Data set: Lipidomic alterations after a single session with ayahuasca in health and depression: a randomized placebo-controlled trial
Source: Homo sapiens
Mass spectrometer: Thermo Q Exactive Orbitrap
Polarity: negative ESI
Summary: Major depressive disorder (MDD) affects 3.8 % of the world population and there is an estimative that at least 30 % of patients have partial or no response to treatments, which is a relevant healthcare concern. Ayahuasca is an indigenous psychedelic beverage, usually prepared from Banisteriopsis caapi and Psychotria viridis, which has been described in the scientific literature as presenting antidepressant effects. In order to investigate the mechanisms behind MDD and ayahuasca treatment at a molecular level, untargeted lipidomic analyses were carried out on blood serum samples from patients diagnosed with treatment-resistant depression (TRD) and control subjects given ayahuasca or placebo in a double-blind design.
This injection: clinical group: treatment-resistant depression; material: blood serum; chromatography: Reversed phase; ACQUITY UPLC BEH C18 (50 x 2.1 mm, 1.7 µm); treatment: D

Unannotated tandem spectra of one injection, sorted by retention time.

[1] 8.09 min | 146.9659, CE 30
61.988 100

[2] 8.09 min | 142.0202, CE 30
59.014 100

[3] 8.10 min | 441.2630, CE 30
416.164 38
123.886 26
91.918 43
70.043 24
70.038 28
64.909 28
61.988 100
59.014 93

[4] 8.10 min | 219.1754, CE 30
219.175 100
217.003 11
178.985 3
175.996 5
174.992 17
61.988 2
60.017 5
59.014 51

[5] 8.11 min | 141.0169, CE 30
59.014 100

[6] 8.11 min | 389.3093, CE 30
59.014 100

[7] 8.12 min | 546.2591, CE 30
154.947 6
141.017 6
61.988 100
59.014 6

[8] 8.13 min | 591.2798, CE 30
555.302 6
465.254 13
463.258 4
293.364 4
226.986 18
208.976 4
189.800 3
185.028 6
112.986 100
91.915 7
80.064 3
74.964 3
68.996 36
61.988 67
59.014 21

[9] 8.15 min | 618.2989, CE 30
557.303 4
467.254 5
466.254 6
228.984 6
227.987 6
226.987 8
61.988 100

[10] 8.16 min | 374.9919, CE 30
374.993 4
332.883 4
317.037 4
315.874 5
314.874 21
292.891 11
279.233 3
274.881 14
232.924 3
226.987 13
218.006 8
217.003 100
174.992 21
61.988 13
59.014 49

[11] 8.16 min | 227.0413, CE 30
167.020 3
59.014 100

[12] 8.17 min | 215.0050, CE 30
215.008 5
213.186 3
174.992 56
154.947 19
59.014 100
